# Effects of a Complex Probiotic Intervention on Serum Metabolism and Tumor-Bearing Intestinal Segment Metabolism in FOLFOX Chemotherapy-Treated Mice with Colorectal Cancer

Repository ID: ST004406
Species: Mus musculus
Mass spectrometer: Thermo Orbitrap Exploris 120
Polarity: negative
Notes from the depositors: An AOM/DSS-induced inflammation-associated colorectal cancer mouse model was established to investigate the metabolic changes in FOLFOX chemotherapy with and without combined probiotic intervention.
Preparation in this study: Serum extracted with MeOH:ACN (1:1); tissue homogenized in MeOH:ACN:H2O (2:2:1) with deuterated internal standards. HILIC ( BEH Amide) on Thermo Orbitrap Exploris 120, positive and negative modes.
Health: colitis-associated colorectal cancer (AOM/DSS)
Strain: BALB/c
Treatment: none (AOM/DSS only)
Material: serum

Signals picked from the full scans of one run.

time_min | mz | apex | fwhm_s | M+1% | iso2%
1.24 | 873.338 | 4.3e5 | 21 | - | -
1.24 | 783.003 | 4.3e5 | 31 | - | -
1.24 | 693.333 | 3.4e5 | 30 | - | -
1.24 | 730.000 | 3.4e5 | 29 | - | -
1.24 | 144.969 | 3.1e5 | 31 | - | -
1.24 | 871.341 | 2.8e5 | 8 | - | -
1.24 | 498.324 | 2.6e5 | 15 | - | -
1.24 | 801.337 | 2.5e5 | 31 | - | -
1.24 | 641.662 | 2.3e5 | 15 | - | -
1.24 | 977.347 | 2.3e5 | 29 | - | -
1.24 | 945.341 | 2.3e5 | 31 | - | -
1.24 | 677.663 | 1.9e5 | 29 | - | -
1.24 | 356.981 | 1.9e5 | 20 | - | -
1.24 | 659.995 | 1.9e5 | 26 | - | -
1.24 | 676.331 | 1.9e5 | 19 | - | -
1.24 | 496.992 | 1.9e5 | 16 | - | -
1.24 | 330.480 | 1.8e5 | 15 | - | -
1.24 | 946.673 | 1.8e5 | 29 | - | -
1.24 | 623.994 | 1.7e5 | 14 | - | -
1.24 | 354.984 | 1.7e5 | 19 | - | -
1.24 | 765.336 | 1.6e5 | 11 | - | -
1.24 | 981.673 | 1.6e5 | 31 | - | -
1.24 | 980.342 | 1.6e5 | 31 | - | -
1.24 | 551.326 | 1.5e5 | 31 | - | -
1.24 | 1019.007 | 1.5e5 | 7 | - | -
1.24 | 248.979 | 1.5e5 | 13 | - | -
1.24 | 500.986 | 1.4e5 | 17 | - | -
1.24 | 846.015 | 1.4e5 | 7 | 66 | -
1.24 | 819.004 | 1.4e5 | 19 | - | -
1.24 | 463.986 | 1.4e5 | 9 | - | -
1.24 | 692.002 | 1.3e5 | 25 | - | -
1.24 | 924.345 | 1.3e5 | 23 | - | -
1.24 | 818.338 | 1.3e5 | 26 | - | -
1.24 | 621.998 | 1.3e5 | 4 | - | -
1.24 | 1034.677 | 1.2e5 | 7 | - | -
1.24 | 983.002 | 1.2e5 | 7 | - | -
1.24 | 589.325 | 1.2e5 | 5 | - | -
1.24 | 553.990 | 1.1e5 | 11 | - | -
1.24 | 874.999 | 1.1e5 | 5 | - | -
1.24 | 481.321 | 1.1e5 | 11 | - | -
1.24 | 643.659 | 1.0e5 | 13 | - | -
1.24 | 250.975 | 1.0e5 | 12 | - | -
1.24 | 489.489 | 9.7e4 | 5 | - | -
1.25 | 838.003 | 1.2e6 | 31 | 40 | 43
1.25 | 142.972 | 9.5e5 | 31 | - | -
1.25 | 140.975 | 8.9e5 | 31 | - | -
1.25 | 836.673 | 7.6e5 | 26 | 81 | -
1.25 | 1016.677 | 5.1e5 | 30 | - | -
1.25 | 694.665 | 5.0e5 | 31 | 26 | 65
1.25 | 1016.011 | 4.8e5 | 30 | - | -
1.25 | 148.028 | 4.7e5 | 6 | - | -
1.25 | 835.340 | 4.0e5 | 29 | - | -
1.25 | 784.335 | 3.8e5 | 7 | - | -
1.25 | 978.679 | 3.7e5 | 31 | - | -
1.25 | 697.328 | 3.6e5 | 5 | - | -
1.25 | 872.675 | 3.4e5 | 31 | - | -
1.25 | 499.655 | 3.2e5 | 13 | - | -
1.25 | 802.002 | 2.8e5 | 31 | - | -
1.25 | 498.989 | 2.8e5 | 17 | - | -
1.25 | 640.996 | 2.7e5 | 14 | - | -
1.25 | 497.658 | 2.5e5 | 9 | - | -
1.25 | 692.668 | 2.5e5 | 25 | - | -
1.25 | 1048.018 | 2.4e5 | 30 | 81 | -
1.25 | 500.321 | 2.4e5 | 15 | - | -
1.25 | 355.983 | 2.2e5 | 16 | - | -
1.25 | 803.999 | 2.2e5 | 22 | - | -
1.25 | 517.988 | 2.0e5 | 30 | - | -
1.25 | 767.332 | 2.0e5 | 19 | - | -
1.25 | 301.981 | 1.9e5 | 28 | - | -
1.25 | 1053.675 | 1.9e5 | 11 | - | -
1.25 | 552.658 | 1.9e5 | 31 | - | -
1.25 | 942.678 | 1.9e5 | 29 | - | -
1.25 | 553.323 | 1.9e5 | 27 | - | -
1.25 | 464.985 | 1.8e5 | 11 | - | -
1.25 | 660.661 | 1.7e5 | 21 | - | -
1.25 | 821.001 | 1.7e5 | 16 | - | -
1.25 | 150.025 | 1.7e5 | 5 | - | -
1.25 | 658.664 | 1.6e5 | 31 | - | -
1.25 | 678.328 | 1.6e5 | 29 | - | -
1.25 | 657.998 | 1.5e5 | 28 | - | -
1.25 | 516.657 | 1.5e5 | 19 | - | -
1.25 | 1024.016 | 1.5e5 | 24 | - | -
1.25 | 327.485 | 1.4e5 | 9 | - | -
1.25 | 697.993 | 1.4e5 | 30 | - | -
1.25 | 1054.339 | 1.4e5 | 26 | - | -
1.25 | 820.335 | 1.4e5 | 22 | - | -
1.25 | 622.663 | 1.4e5 | 7 | - | -
1.25 | 246.980 | 1.4e5 | 50 | - | -
1.25 | 781.672 | 1.4e5 | 18 | - | -
1.25 | 1036.005 | 1.4e5 | 8 | 140 | -
1.25 | 460.991 | 1.3e5 | 13 | - | -
1.25 | 357.980 | 1.3e5 | 6 | - | -
1.25 | 781.006 | 1.3e5 | 30 | - | -
1.25 | 624.660 | 1.2e5 | 11 | - | -
1.25 | 303.979 | 1.2e5 | 19 | - | -
1.25 | 870.010 | 1.2e5 | 7 | - | -
1.25 | 587.993 | 1.2e5 | 18 | - | -
1.25 | 1049.515 | 1.2e5 | 6 | - | -
1.25 | 889.509 | 1.1e5 | 5 | - | -
1.25 | 908.005 | 1.1e5 | 7 | - | -
1.25 | 427.653 | 1.1e5 | 7 | - | -
1.25 | 426.321 | 1.1e5 | 11 | - | -
1.25 | 1047.353 | 1.1e5 | 7 | - | -
1.25 | 1060.027 | 1.1e5 | 6 | - | -
1.25 | 1049.683 | 1.0e5 | 22 | - | -
1.25 | 983.665 | 9.7e4 | 5 | - | -
1.25 | 461.989 | 9.3e4 | 6 | - | -
1.26 | 695.331 | 5.6e5 | 30 | - | -
1.26 | 1049.350 | 3.6e5 | 30 | 46 | -
1.26 | 197.972 | 3.4e5 | 31 | - | -
1.26 | 872.007 | 2.9e5 | 19 | - | -
1.26 | 802.668 | 2.7e5 | 29 | - | -
1.26 | 551.992 | 2.3e5 | 8 | - | -
1.26 | 409.985 | 2.0e5 | 17 | - | -
1.26 | 766.667 | 1.9e5 | 23 | - | -
1.26 | 876.001 | 1.9e5 | 12 | - | -
1.26 | 642.328 | 1.8e5 | 21 | - | -
1.26 | 786.331 | 1.8e5 | 28 | - | -
1.26 | 605.660 | 1.7e5 | 29 | - | -
1.26 | 800.005 | 1.6e5 | 30 | - | -
1.26 | 764.669 | 1.5e5 | 17 | - | -
1.26 | 839.662 | 1.5e5 | 23 | - | -
1.26 | 586.662 | 1.3e5 | 17 | - | -
1.26 | 550.661 | 1.2e5 | 8 | - | -
1.26 | 112.051 | 1.1e5 | 5 | - | -
1.26 | 1062.021 | 1.1e5 | 11 | - | -
1.26 | 202.029 | 9.4e4 | 10 | - | -
1.27 | 1050.681 | 5.8e5 | 29 | - | -
1.27 | 839.334 | 4.9e5 | 31 | - | -
1.27 | 695.996 | 4.6e5 | 31 | - | -
1.27 | 134.865 | 2.8e5 | 48 | - | -
1.27 | 834.675 | 2.6e5 | 27 | - | -
1.27 | 462.988 | 2.3e5 | 21 | - | -
1.27 | 125.946 | 2.1e5 | 19 | - | -
1.27 | 1012.684 | 1.7e5 | 31 | - | -
1.27 | 786.997 | 1.7e5 | 29 | - | -
1.27 | 941.014 | 1.5e5 | 24 | - | -
1.27 | 675.666 | 1.3e5 | 3 | - | -
1.27 | 799.340 | 1.3e5 | 14 | - | -
1.27 | 426.987 | 1.1e5 | 6 | - | -
1.27 | 382.484 | 1.1e5 | 8 | - | -
1.27 | 217.029 | 1.1e5 | 23 | - | -
1.27 | 729.333 | 1.1e5 | 14 | - | -
1.27 | 768.663 | 1.0e5 | 7 | - | -
1.27 | 407.987 | 1.0e5 | 8 | - | -
1.28 | 933.256 | 1.8e5 | 28 | - | -
1.28 | 1020.006 | 1.7e5 | 29 | - | -
1.28 | 639.665 | 1.1e5 | 13 | - | -
1.29 | 927.673 | 2.3e5 | 32 | - | -
1.29 | 606.326 | 1.6e5 | 29 | - | -
1.29 | 873.004 | 1.4e5 | 5 | - | -
1.29 | 604.995 | 1.4e5 | 17 | - | -
1.29 | 157.027 | 1.3e5 | 3 | - | -
1.30 | 329.481 | 2.7e5 | 21 | - | -
1.30 | 927.007 | 2.3e5 | 31 | - | -
1.30 | 785.998 | 2.1e5 | 29 | - | -
1.30 | 517.322 | 2.0e5 | 30 | - | -
1.30 | 640.331 | 1.9e5 | 25 | - | -
1.30 | 659.330 | 1.9e5 | 29 | - | -
1.30 | 293.054 | 1.9e5 | 5 | - | -
1.30 | 947.748 | 1.4e5 | 8 | - | -
1.30 | 1026.013 | 1.1e5 | 17 | - | -
1.30 | 1078.263 | 8.4e4 | 10 | - | -
1.31 | 515.991 | 2.1e5 | 26 | - | -
1.31 | 292.069 | 2.1e5 | 7 | - | -
1.31 | 840.997 | 1.8e5 | 30 | - | -
1.31 | 642.993 | 1.5e5 | 29 | - | -
1.31 | 623.328 | 1.2e5 | 17 | - | -
1.31 | 1024.511 | 1.0e5 | 7 | - | -
1.31 | 1081.510 | 8.8e4 | 4 | - | -
1.33 | 1018.008 | 3.5e5 | 31 | - | -
1.33 | 1012.760 | 2.0e5 | 27 | - | -
1.33 | 1132.014 | 9.9e4 | 4 | - | -
1.34 | 1017.342 | 4.5e5 | 30 | - | -
1.34 | 946.753 | 2.3e5 | 17 | 76 | -
1.34 | 1013.010 | 1.3e5 | 9 | - | -
1.34 | 1030.350 | 1.2e5 | 5 | - | -
1.34 | 767.999 | 1.1e5 | 14 | - | -
1.34 | 947.335 | 1.0e5 | 14 | - | -
1.34 | 1033.345 | 1.0e5 | 7 | - | -
1.35 | 835.008 | 2.5e5 | 30 | - | -
1.35 | 782.338 | 1.8e5 | 31 | - | -
1.35 | 189.066 | 1.7e5 | 4 | - | -
1.35 | 261.087 | 1.5e5 | 3 | - | -
1.35 | 836.338 | 1.3e5 | 16 | - | -
1.35 | 1079.264 | 1.3e5 | 12 | - | -
1.35 | 1161.012 | 9.4e4 | 8 | - | -
1.35 | 1118.266 | 9.3e4 | 8 | - | -
1.35 | 182.949 | 9.1e4 | 12 | - | -
1.36 | 87.972 | 4.5e5 | 31 | - | -
1.36 | 782.504 | 1.4e5 | 25 | - | -
1.36 | 106.922 | 1.2e5 | 29 | - | -
1.36 | 604.330 | 1.1e5 | 15 | - | -
1.36 | 839.255 | 1.1e5 | 3 | - | -
1.36 | 840.330 | 1.0e5 | 9 | - | -
1.37 | 979.012 | 1.2e5 | 7 | - | -
1.37 | 949.000 | 1.1e5 | 5 | - | -
1.37 | 1062.762 | 9.7e4 | 7 | - | -
1.37 | 121.944 | 7.9e4 | 7 | - | -
1.38 | 1104.517 | 1.7e5 | 29 | - | -
1.38 | 1018.338 | 1.3e5 | 13 | - | -
1.38 | 1130.518 | 9.9e4 | 7 | - | -
1.39 | 944.009 | 9.6e5 | 29 | - | -
1.39 | 942.012 | 4.3e5 | 30 | - | -
1.39 | 800.671 | 2.1e5 | 31 | - | -
1.39 | 1025.013 | 1.5e5 | 3 | - | -
1.39 | 730.665 | 1.5e5 | 9 | - | -
1.39 | 1157.019 | 1.4e5 | 15 | - | -
1.39 | 1034.011 | 1.2e5 | 11 | - | -
1.39 | 1011.011 | 1.1e5 | 6 | - | -
1.39 | 589.324 | 1.0e5 | 3 | - | -
1.40 | 229.047 | 9.8e5 | 10 | - | -
1.40 | 1051.013 | 3.6e5 | 31 | - | -
1.40 | 1103.019 | 2.0e5 | 30 | - | -
1.40 | 1051.679 | 1.8e5 | 31 | - | -
1.40 | 675.665 | 1.4e5 | 11 | - | -
1.40 | 1169.272 | 1.3e5 | 5 | - | -
1.40 | 1066.759 | 1.3e5 | 15 | - | -
1.40 | 407.987 | 1.0e5 | 3 | - | -
1.40 | 873.666 | 1.0e5 | 13 | - | -
1.40 | 1075.518 | 1.0e5 | 6 | 159 | -
1.40 | 1023.513 | 8.4e4 | 6 | - | -
1.41 | 838.503 | 4.1e5 | 29 | - | -
1.41 | 1011.760 | 2.7e5 | 29 | 89 | -
1.41 | 123.949 | 2.2e5 | 21 | - | -
1.41 | 943.260 | 1.9e5 | 29 | - | -
1.41 | 1173.266 | 1.8e5 | 23 | - | -
1.41 | 892.004 | 1.7e5 | 29 | - | -
1.41 | 1090.765 | 1.2e5 | 13 | - | -
1.41 | 1131.018 | 9.9e4 | 7 | - | -
1.41 | 870.011 | 8.8e4 | 4 | - | -
1.42 | 980.676 | 5.2e5 | 31 | - | -
1.42 | 942.511 | 4.1e5 | 29 | - | -
1.42 | 1105.015 | 3.2e5 | 28 | - | -
1.42 | 905.256 | 1.9e5 | 27 | - | -
1.42 | 1106.513 | 1.7e5 | 29 | - | -
1.42 | 916.010 | 1.5e5 | 29 | - | -
1.42 | 1185.518 | 1.5e5 | 15 | - | -
1.42 | 839.746 | 1.2e5 | 4 | - | -
1.44 | 837.504 | 4.1e5 | 29 | - | -
1.44 | 918.506 | 2.5e5 | 26 | - | -
1.44 | 929.760 | 2.2e5 | 29 | - | -
1.44 | 784.501 | 2.0e5 | 29 | - | -
1.44 | 1010.263 | 1.9e5 | 29 | - | -
1.44 | 1065.761 | 1.7e5 | 27 | 98 | -
1.44 | 1077.766 | 1.3e5 | 7 | - | -
1.44 | 678.994 | 1.3e5 | 10 | - | -
1.44 | 313.237 | 1.2e5 | 8 | - | -
1.44 | 1156.520 | 8.8e4 | 9 | - | -
1.44 | 357.980 | 8.0e4 | 6 | - | -
1.45 | 1033.013 | 3.7e5 | 29 | - | -
1.45 | 89.969 | 3.1e5 | 31 | - | -
1.45 | 837.257 | 1.3e5 | 25 | - | -
1.45 | 771.250 | 1.2e5 | 12 | - | -
1.46 | 981.341 | 5.0e5 | 31 | - | -
1.46 | 231.045 | 3.6e5 | 10 | - | -
1.46 | 766.001 | 1.8e5 | 30 | - | -
1.46 | 785.499 | 1.6e5 | 15 | - | -
1.46 | 915.511 | 1.6e5 | 18 | - | -
1.46 | 622.662 | 1.1e5 | 6 | - | -
1.46 | 230.051 | 9.6e4 | 7 | - | -
1.47 | 944.508 | 8.5e5 | 30 | - | -
1.47 | 944.757 | 3.5e5 | 30 | - | -
1.47 | 836.506 | 3.4e5 | 31 | - | -
1.47 | 731.997 | 3.1e5 | 29 | - | -
1.47 | 948.003 | 2.9e5 | 29 | - | -
1.47 | 1031.682 | 2.2e5 | 29 | - | -
1.47 | 1009.763 | 1.7e5 | 29 | - | -
1.47 | 905.754 | 1.7e5 | 27 | - | -
1.47 | 1063.267 | 1.5e5 | 12 | - | -
1.47 | 498.292 | 1.1e5 | 7 | - | -
1.47 | 514.659 | 9.9e4 | 7 | - | -
1.48 | 943.510 | 6.7e5 | 29 | - | -
1.48 | 1033.679 | 3.4e5 | 30 | - | -
1.48 | 916.509 | 2.2e5 | 30 | - | -
1.48 | 838.567 | 2.1e5 | 11 | - | -
1.48 | 1105.515 | 1.9e5 | 28 | 126 | -
1.48 | 1037.008 | 1.7e5 | 29 | - | -
1.48 | 984.005 | 1.7e5 | 28 | - | -
1.48 | 496.295 | 1.6e5 | 8 | - | -
1.48 | 809.535 | 1.5e5 | 10 | - | -
1.48 | 892.504 | 1.4e5 | 17 | 89 | -
1.48 | 837.751 | 1.4e5 | 24 | - | -
1.48 | 1143.768 | 1.3e5 | 25 | - | -
1.48 | 1093.263 | 1.1e5 | 9 | - | -
1.48 | 460.318 | 1.1e5 | 6 | - | -
1.48 | 1090.267 | 9.9e4 | 19 | - | -
1.49 | 839.581 | 1.2e6 | 13 | 54 | -
1.49 | 946.505 | 5.4e5 | 30 | 61 | -
1.49 | 730.999 | 2.6e5 | 29 | - | -
1.49 | 1079.512 | 2.4e5 | 27 | 82 | -
1.49 | 925.010 | 2.2e5 | 28 | - | -
1.49 | 919.006 | 2.1e5 | 28 | - | -
1.49 | 1031.016 | 1.9e5 | 30 | - | -
1.49 | 1016.342 | 1.7e5 | 20 | - | -
1.49 | 1064.266 | 1.6e5 | 29 | 104 | -
1.49 | 731.332 | 1.5e5 | 24 | - | -
1.49 | 867.610 | 1.5e5 | 11 | - | -
1.49 | 920.503 | 1.4e5 | 16 | - | -
1.49 | 1077.266 | 1.2e5 | 8 | 92 | -
1.49 | 1171.518 | 1.1e5 | 11 | - | -
1.49 | 1049.516 | 9.4e4 | 11 | - | -
1.50 | 979.344 | 4.9e5 | 30 | - | -
1.50 | 1014.680 | 4.5e5 | 29 | 39 | -
1.50 | 945.755 | 3.3e5 | 30 | 84 | -
1.50 | 1054.676 | 2.7e5 | 31 | - | -
1.50 | 1052.345 | 2.5e5 | 31 | 240 | -
1.50 | 1171.269 | 2.1e5 | 23 | 106 | -
1.50 | 1053.509 | 1.8e5 | 29 | - | -
1.50 | 949.001 | 1.5e5 | 5 | - | -
1.50 | 1091.764 | 1.4e5 | 25 | - | -
1.50 | 1174.264 | 1.3e5 | 16 | - | -
1.50 | 799.339 | 1.3e5 | 9 | - | -
1.50 | 930.509 | 1.3e5 | 7 | - | -
1.50 | 150.886 | 9.8e4 | 5 | - | -
1.50 | 1092.014 | 8.8e4 | 4 | - | -
1.51 | 945.008 | 8.8e5 | 30 | - | -
1.51 | 980.010 | 4.9e5 | 31 | - | -
1.51 | 1054.009 | 4.5e5 | 30 | - | -
1.51 | 930.260 | 3.4e5 | 29 | - | -
1.51 | 917.507 | 3.4e5 | 30 | - | -
1.51 | 1034.344 | 3.2e5 | 30 | - | -
1.51 | 1051.512 | 2.5e5 | 13 | - | -
1.51 | 351.056 | 2.4e5 | 3 | - | -
1.51 | 1107.012 | 2.3e5 | 27 | - | -
1.51 | 875.335 | 2.2e5 | 31 | - | -
1.51 | 1012.013 | 2.0e5 | 29 | - | -
1.51 | 902.758 | 1.8e5 | 19 | - | -
1.51 | 1017.009 | 1.8e5 | 29 | - | -
1.51 | 1159.017 | 1.7e5 | 28 | 88 | -
1.51 | 1186.517 | 1.7e5 | 17 | - | -
1.51 | 889.009 | 1.5e5 | 10 | - | -
1.51 | 804.665 | 1.4e5 | 17 | - | -
1.51 | 868.614 | 1.4e5 | 8 | - | -
1.51 | 131.071 | 9.3e4 | 7 | - | -
1.52 | 158.033 | 1.8e6 | 5 | - | -
1.52 | 140.010 | 1.1e6 | 5 | - | -
1.52 | 837.565 | 4.3e5 | 11 | - | -
1.52 | 874.004 | 4.1e5 | 31 | - | -
1.52 | 1035.677 | 3.0e5 | 25 | - | -
1.52 | 1005.686 | 2.6e5 | 5 | 59 | 43
1.52 | 785.666 | 2.6e5 | 30 | - | -
1.52 | 1011.262 | 2.4e5 | 29 | - | -
1.52 | 943.343 | 2.2e5 | 29 | - | -
1.52 | 929.261 | 1.9e5 | 29 | - | -
1.52 | 220.031 | 1.8e5 | 6 | - | -
1.52 | 1076.517 | 1.7e5 | 29 | 157 | -
1.52 | 1144.269 | 1.7e5 | 25 | 93 | 92
1.52 | 979.677 | 1.6e5 | 29 | - | -
1.52 | 500.986 | 1.1e5 | 6 | - | -
1.52 | 1079.760 | 1.1e5 | 12 | - | -
1.52 | 136.862 | 1.1e5 | 31 | - | -
1.52 | 1130.521 | 1.0e5 | 5 | - | -
1.52 | 1172.019 | 9.6e4 | 9 | - | -
1.54 | 1051.346 | 6.0e5 | 31 | - | -
1.54 | 943.759 | 4.0e5 | 9 | 78 | -
1.54 | 1013.348 | 2.9e5 | 29 | - | -
1.54 | 783.669 | 2.8e5 | 29 | - | -
1.54 | 1048.684 | 2.5e5 | 31 | - | -
1.54 | 1184.520 | 2.2e5 | 28 | 74 | -
1.54 | 1171.768 | 2.1e5 | 29 | 105 | -
1.54 | 941.513 | 2.0e5 | 31 | - | -
1.54 | 1103.517 | 1.8e5 | 14 | 134 | -
1.54 | 1081.010 | 1.6e5 | 25 | - | -
1.54 | 1145.765 | 1.5e5 | 27 | 102 | -
1.54 | 1013.758 | 1.4e5 | 23 | 102 | -
1.54 | 869.622 | 1.4e5 | 9 | - | -
1.54 | 236.092 | 1.4e5 | 13 | - | -
1.54 | 194.010 | 1.4e5 | 3 | - | -
1.54 | 1024.512 | 1.2e5 | 10 | - | -
1.54 | 961.012 | 8.9e4 | 5 | - | -
1.55 | 929.005 | 2.0e5 | 31 | - | -
1.55 | 948.502 | 2.0e5 | 29 | - | -
1.55 | 1092.266 | 1.7e5 | 26 | - | -
1.55 | 893.502 | 1.1e5 | 9 | - | -
1.55 | 164.057 | 1.0e5 | 4 | - | -
1.55 | 339.209 | 9.4e4 | 12 | - | -
1.56 | 803.333 | 2.6e5 | 32 | - | -
1.56 | 917.009 | 2.3e5 | 29 | - | -
1.56 | 1156.522 | 1.5e5 | 7 | - | -
1.56 | 1185.520 | 1.5e5 | 9 | - | -
1.56 | 928.761 | 1.2e5 | 18 | - | -
1.56 | 902.259 | 1.2e5 | 3 | - | -
1.56 | 839.254 | 1.1e5 | 10 | - | -
1.56 | 211.001 | 1.1e5 | 15 | - | -
1.56 | 294.178 | 1.0e5 | 11 | - | -
1.57 | 843.601 | 1.0e6 | 11 | 44 | -
1.57 | 946.006 | 9.4e5 | 29 | - | -
1.57 | 1014.014 | 3.9e5 | 30 | - | -
1.57 | 978.013 | 3.0e5 | 31 | 42 | -
1.57 | 904.257 | 2.3e5 | 28 | - | -
1.57 | 731.498 | 2.1e5 | 27 | - | -
1.57 | 783.503 | 2.0e5 | 29 | - | -
1.57 | 659.054 | 1.5e5 | 37 | - | -
1.57 | 1131.518 | 1.3e5 | 23 | - | -
1.57 | 1009.265 | 1.2e5 | 19 | - | -
1.57 | 1034.012 | 1.2e5 | 7 | - | -
1.57 | 1078.763 | 1.0e5 | 10 | - | -
1.58 | 1052.012 | 7.4e5 | 30 | - | -
1.58 | 1032.347 | 3.1e5 | 30 | - | -
